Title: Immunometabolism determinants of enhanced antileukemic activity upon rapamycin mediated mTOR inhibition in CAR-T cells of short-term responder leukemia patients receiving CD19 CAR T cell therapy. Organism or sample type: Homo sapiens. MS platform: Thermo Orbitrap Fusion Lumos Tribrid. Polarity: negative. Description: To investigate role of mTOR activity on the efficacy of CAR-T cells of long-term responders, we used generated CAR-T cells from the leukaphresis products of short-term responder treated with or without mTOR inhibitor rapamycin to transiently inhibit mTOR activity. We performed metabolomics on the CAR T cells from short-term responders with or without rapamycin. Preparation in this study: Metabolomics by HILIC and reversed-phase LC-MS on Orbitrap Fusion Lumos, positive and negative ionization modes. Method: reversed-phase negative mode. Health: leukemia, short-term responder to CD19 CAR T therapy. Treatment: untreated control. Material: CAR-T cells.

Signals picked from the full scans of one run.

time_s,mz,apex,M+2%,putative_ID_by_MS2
874,116.9285,1.1e7,-,
878,528.3096,1.3e6,-,LPE 22:4; C27H48NO7P [M-H]-
879,250.1448,2.5e6,-,
882,116.9285,1.1e7,-,
890,116.9285,1.1e7,-,
890,249.1496,1.2e6,-,C15H21O3-
892,766.5391,1.2e6,-,
896,369.3009,1.3e6,-,
905,116.9285,1.1e7,-,
905,339.2905,1.1e6,-,
919,116.9285,1.1e7,-,
920,681.2968,1.0e6,-,
924,228.9940,3.2e6,-,C4H3F6O4-
925,293.1793,3.4e6,-,C14H29O4S-
930,144.9234,7.2e6,-,
931,116.9285,1.2e7,-,
935,116.9285,1.0e7,-,
935,411.3483,1.4e6,-,
935,321.2107,1.2e6,-,
937,116.9285,1.1e7,-,
939,465.4314,8.6e5,-,
940,116.9285,1.3e7,-,
940,144.9235,8.6e6,-,
940,115.9207,6.5e6,-,
940,117.9286,1.6e6,-,
940,173.0455,1.1e6,-,
941,100.9336,7.9e6,-,
941,134.8946,1.5e6,-,
941,742.5396,1.1e6,-,
944,182.9886,1.2e7,-,C3HF6O2-
945,116.9285,1.1e7,-,
945,381.3375,9.8e5,-,
948,298.9431,1.3e7,5,
955,273.0165,8.0e5,-,
955,116.9285,1.1e7,-,
957,385.0105,8.7e5,-,
959,115.9207,8.5e6,-,
959,132.9234,5.2e6,-,
960,144.9235,1.1e7,-,
960,100.9336,9.3e6,-,
960,101.9337,1.1e6,-,
961,145.9236,1.3e6,-,
961,116.9209,9.2e5,-,
962,259.0008,9.1e5,-,
962,209.0041,7.2e5,-,
962,241.0105,8.2e5,-,
963,326.9888,1.1e6,-,
971,419.0327,9.7e5,-,
971,373.0103,1.8e6,-,
971,291.0073,9.0e5,-,
972,358.9948,2.0e6,-,
973,116.9285,8.4e6,-,
977,453.3953,9.5e5,-,
980,405.0169,2.0e6,-,
980,116.9285,6.9e6,-,
980,391.0011,2.3e6,-,
980,386.9895,1.2e6,-,
982,354.9833,7.2e5,-,
987,144.9918,6.8e5,-,
991,423.3844,1.2e6,-,
992,367.0018,1.0e6,-,
992,435.0079,1.0e6,-,
992,384.9930,9.7e5,-,
992,406.9962,9.6e5,-,
992,415.0024,8.2e5,-,
992,445.0117,8.2e5,-,
992,451.0391,8.0e5,-,
992,302.9879,7.3e5,-,
993,307.0000,1.2e6,-,
993,286.9931,8.8e5,-,
993,382.9954,7.5e5,-,
994,423.0078,2.7e6,-,
994,418.9961,1.8e6,-,
994,368.9986,1.6e6,-,
994,339.1999,1.4e6,-,
994,339.0073,1.3e6,-,
994,351.0078,1.2e6,-,
994,399.0083,1.1e6,-,
994,324.9919,9.9e5,-,
994,334.9950,8.7e5,-,
994,370.9948,8.4e5,-,
994,350.9888,8.3e5,-,
994,479.0336,8.3e5,-,
994,365.0043,7.9e5,-,
994,298.9939,7.4e5,-,
994,531.0089,7.2e5,-,
994,352.9865,7.2e5,-,
994,466.9964,7.0e5,-,
994,286.9760,6.8e5,-,
995,403.0016,8.9e5,-,
996,439.0024,1.0e6,-,
996,499.0028,8.2e5,-,
996,428.9995,7.9e5,-,
996,433.0116,1.6e6,-,
996,389.0050,1.3e6,-,
996,383.0141,1.1e6,-,
996,453.0181,9.7e5,-,
996,322.9941,9.3e5,-,
996,336.9923,8.2e5,-,
996,377.0038,7.2e5,-,
997,311.1688,3.3e6,-,C17H27O3S-
997,325.1843,2.9e6,-,C18H29O3S-
997,356.9984,2.1e6,-,
997,371.0141,1.1e6,-,
997,403.0207,1.0e6,-,
997,355.0004,8.4e5,-,
997,401.0052,1.7e6,-,
997,449.0060,1.0e6,-,
997,431.0152,9.7e5,-,
997,485.0244,8.7e5,-,
997,344.9969,8.4e5,-,
997,435.0272,7.3e5,-,
998,533.0052,7.9e5,-,
999,515.0146,1.1e6,-,
999,415.0210,1.1e6,-,
999,451.0024,1.5e6,-,
999,376.9855,1.1e6,-,
999,374.9894,7.5e5,-,
1000,437.0233,1.6e6,-,
1000,465.0179,1.6e6,-,
1000,416.9997,1.1e6,-,
1000,481.0123,1.1e6,-,
1000,463.0024,8.7e5,-,
1001,505.0112,1.1e6,-,
1002,455.0140,2.0e6,-,
1002,513.0183,8.5e5,-,
1002,537.0174,8.0e5,-,
1002,380.9983,7.8e5,-,
1002,579.0273,7.6e5,-,
1002,461.0060,7.5e5,-,
1002,112.9856,8.1e6,-,C2F3O2-
1002,483.0083,1.6e6,-,
1002,487.0202,1.5e6,-,
1002,440.9986,1.4e6,-,
1002,421.0117,1.4e6,-,
1002,408.9923,1.4e6,-,
1002,469.0295,1.4e6,-,
1002,497.0240,1.3e6,-,
1002,473.0048,1.1e6,-,
1002,501.0358,1.1e6,-,
1002,471.0087,9.8e5,-,
1002,547.0211,9.7e5,-,
1002,503.0152,9.1e5,-,
1002,500.9991,9.1e5,-,
1002,529.0304,8.8e5,-,
1002,413.0052,8.7e5,-,
1002,463.0219,8.5e5,-,
1002,493.0121,8.2e5,-,
1002,495.0084,7.8e5,-,
1002,280.9837,7.8e5,-,
1002,331.0006,7.6e5,-,
1002,430.9960,7.6e5,-,
1002,343.0005,7.3e5,-,
1003,447.0274,1.0e6,-,
1003,519.0265,9.6e5,-,
1003,468.9926,8.4e5,-,
1006,316.9480,1.1e6,-,
1008,112.9856,8.3e6,-,
1008,248.9604,1.4e6,-,
1008,223.0284,8.0e5,-,
1009,750.5438,1.0e6,-,C43H78NO7P [M-H]-
1014,396.8911,7.6e5,-,
1014,328.9038,1.1e6,-,
1015,146.9234,2.4e6,-,
1015,260.9162,9.2e5,-,
1015,192.9288,3.5e6,40,
1015,158.9786,2.1e6,16,
1015,340.8595,1.8e6,-,
1015,342.8550,1.4e6,-,
1015,102.9335,7.9e5,-,
1016,148.9188,9.3e5,-,
1018,173.9262,8.7e5,-,
1019,174.9561,7.1e6,-,
1019,322.8870,1.2e6,-,
1019,390.8741,7.6e5,-,
1019,129.9363,7.2e5,-,
1021,242.9435,9.9e5,-,
1028,231.9316,1.2e6,-,
1071,215.8685,2.3e6,63,
1071,145.9308,1.2e6,-,
1074,146.9659,1.7e6,-,
1074,243.8993,1.1e6,-,
1074,252.9163,8.1e5,-,
1078,116.9285,1.9e7,-,
1078,205.8398,4.0e6,95,
1078,112.9856,2.5e6,-,
1078,117.9286,2.1e6,-,
1078,125.8732,7.0e5,-,
1078,197.8081,1.1e7,47,
1078,195.8112,8.9e6,-,
1078,209.8338,1.2e6,-,
1078,201.8021,1.1e6,-,
1078,255.8223,1.0e6,-,
1078,257.8193,9.8e5,-,
1078,114.9342,9.2e5,-,
1078,134.8947,8.0e5,-,
1079,216.8538,1.3e6,-,
1079,261.8509,7.6e5,-,
1080,115.9208,9.4e5,3,
1080,144.9235,8.8e5,-,
1080,222.8300,7.7e5,-,
1080,224.8270,7.3e5,-,
1081,243.8994,7.6e5,-,
1082,112.9857,2.8e6,-,
1087,112.9856,3.3e6,-,C2F3O2-
1091,144.9919,7.2e5,-,
1098,352.8536,9.5e5,-,
1101,225.8974,1.8e6,-,
